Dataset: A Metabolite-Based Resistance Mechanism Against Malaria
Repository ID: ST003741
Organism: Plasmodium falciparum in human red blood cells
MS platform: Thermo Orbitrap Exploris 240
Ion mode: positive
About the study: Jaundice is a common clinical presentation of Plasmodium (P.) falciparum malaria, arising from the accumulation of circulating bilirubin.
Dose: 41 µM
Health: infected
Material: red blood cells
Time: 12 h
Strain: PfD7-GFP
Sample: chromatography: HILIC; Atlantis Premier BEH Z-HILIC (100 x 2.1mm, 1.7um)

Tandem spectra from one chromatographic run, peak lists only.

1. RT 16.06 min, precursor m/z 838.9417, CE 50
95.1045 / 39
110.0716 / 100
213.2726 / 40
485.4674 / 50
530.2132 / 49
724.3725 / 52

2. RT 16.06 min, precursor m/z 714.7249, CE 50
508.1288 / 100

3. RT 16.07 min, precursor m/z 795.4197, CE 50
118.4183 / 90
124.4582 / 85
162.4253 / 87
214.4328 / 88
533.8389 / 90
695.0410 / 100

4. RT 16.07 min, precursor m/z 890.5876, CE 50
455.2669 / 34
637.7325 / 32
654.3593 / 72
752.3754 / 35
759.9176 / 34
767.4434 / 100
772.4214 / 49
820.4930 / 45
829.4572 / 37
866.5169 / 42

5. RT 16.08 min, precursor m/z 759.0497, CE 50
652.9862 / 100

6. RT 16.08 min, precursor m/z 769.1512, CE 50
86.0966 / 99
206.8690 / 94
231.1107 / 87
378.7023 / 100
594.8638 / 90

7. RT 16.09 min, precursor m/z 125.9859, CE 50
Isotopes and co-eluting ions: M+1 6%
84.9595 / 100
94.8554 / 80
108.0432 / 78
118.0540 / 71

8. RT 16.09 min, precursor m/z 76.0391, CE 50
40.8100 / 39
40.9350 / 28
40.9813 / 29
41.0064 / 26
41.8703 / 36
42.0301 / 36
42.5591 / 33
45.9834 / 37
47.7118 / 33
47.9220 / 30
48.2605 / 34
49.0501 / 29
49.9573 / 28
50.1364 / 37
50.7159 / 33
51.5746 / 37
55.4860 / 35
56.5093 / 33
57.4015 / 35
58.1668 / 37
60.5302 / 34
60.9549 / 30
61.9035 / 28
62.4944 / 34
65.5566 / 42
65.9806 / 38
70.0188 / 32
74.0117 / 31
76.0395 / 100

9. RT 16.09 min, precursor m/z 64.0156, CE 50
42.5290 / 100

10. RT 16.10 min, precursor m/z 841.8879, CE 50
564.2879 / 92
751.4366 / 77
767.4339 / 100

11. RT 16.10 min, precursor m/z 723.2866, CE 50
401.0963 / 81
402.6429 / 84
417.9911 / 77
461.6369 / 81
468.6224 / 100
469.4227 / 78
474.5912 / 88
499.4198 / 97
560.2954 / 89
570.8036 / 84
693.1168 / 82
713.3315 / 87

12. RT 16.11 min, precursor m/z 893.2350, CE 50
654.3636 / 94
724.9124 / 100

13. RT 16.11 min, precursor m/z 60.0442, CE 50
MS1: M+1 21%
42.0337 / 2
43.0178 / 37
60.0443 / 100

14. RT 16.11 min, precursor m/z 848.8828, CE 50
981.2623 / 78
5160.8462 / 100

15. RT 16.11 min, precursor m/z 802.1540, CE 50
431.3773 / 100
723.6285 / 96

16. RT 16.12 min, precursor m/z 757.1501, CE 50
432.6876 / 47
559.8670 / 50
753.5536 / 100

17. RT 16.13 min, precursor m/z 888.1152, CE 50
100.4047 / 36
110.0712 / 100
120.0806 / 46
183.5162 / 39
184.4845 / 41
228.4247 / 63
585.8696 / 40

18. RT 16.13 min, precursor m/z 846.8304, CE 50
426.3994 / 83
566.5046 / 76
843.6570 / 100

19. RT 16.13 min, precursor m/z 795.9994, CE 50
110.0714 / 100
131.1018 / 52
141.1017 / 60
267.9456 / 52

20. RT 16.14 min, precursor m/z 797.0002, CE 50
654.3505 / 93
689.3916 / 100
767.4377 / 81

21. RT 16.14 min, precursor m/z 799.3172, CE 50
767.4410 / 100
768.4409 / 92
772.9144 / 81

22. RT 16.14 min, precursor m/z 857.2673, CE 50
725.9344 / 100
790.4838 / 76

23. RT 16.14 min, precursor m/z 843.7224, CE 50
572.2639 / 59
736.5616 / 57
749.4393 / 75
803.4504 / 100

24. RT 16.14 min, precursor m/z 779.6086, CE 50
913.9043 / 74
958.1756 / 62
1127.3566 / 65
1141.8832 / 100

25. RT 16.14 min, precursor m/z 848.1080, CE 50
1071.6178 / 93
2616.9038 / 100

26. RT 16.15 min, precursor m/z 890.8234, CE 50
524.2465 / 37
553.3123 / 36
578.3221 / 29
654.3615 / 100
708.3619 / 36
767.4492 / 80
862.1916 / 36

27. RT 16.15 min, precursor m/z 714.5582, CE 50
2679.6587 / 100
3228.7053 / 82

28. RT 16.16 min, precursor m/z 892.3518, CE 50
110.0711 / 100
120.0805 / 20
129.1019 / 30
141.1022 / 7

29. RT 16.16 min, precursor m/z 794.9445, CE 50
85.1907 / 56
96.6902 / 52
116.5594 / 52
147.7046 / 50
154.2705 / 50
156.1034 / 52
156.3281 / 49
207.3099 / 54
228.4236 / 100
419.8379 / 51
740.0350 / 59

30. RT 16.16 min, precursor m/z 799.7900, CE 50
876.9612 / 100
3564.3716 / 88

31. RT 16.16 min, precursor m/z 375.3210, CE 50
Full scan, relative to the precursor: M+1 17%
54.3922 / 87
76.9700 / 84
303.1751 / 100
346.2222 / 99

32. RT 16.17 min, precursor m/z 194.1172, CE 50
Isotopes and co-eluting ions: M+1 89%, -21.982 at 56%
57.9212 / 8
58.0651 / 29
107.0496 / 25
135.0440 / 100
194.1168 / 64

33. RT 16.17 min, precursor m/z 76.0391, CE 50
51.0879 / 53
76.0392 / 100

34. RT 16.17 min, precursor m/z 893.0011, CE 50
767.4390 / 100
889.7041 / 76

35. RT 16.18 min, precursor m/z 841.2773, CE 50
466.2773 / 31
476.2597 / 32
479.2711 / 38
553.3102 / 73
589.3787 / 36
637.3269 / 33
654.3576 / 92
655.3674 / 50
656.3566 / 56
672.3603 / 36
754.1868 / 37
767.4443 / 100
772.4222 / 44
772.9279 / 40

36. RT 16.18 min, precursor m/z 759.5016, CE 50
578.3250 / 100

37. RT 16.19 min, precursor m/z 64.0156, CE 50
42.5518 / 100
44.4705 / 80

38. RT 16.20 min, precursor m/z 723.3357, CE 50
442.3926 / 96
679.6825 / 100

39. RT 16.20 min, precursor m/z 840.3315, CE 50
110.0713 / 100
120.0807 / 24
129.1024 / 19
836.3815 / 16

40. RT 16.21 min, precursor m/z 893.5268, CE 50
540.7782 / 89
869.9166 / 100
875.7717 / 96
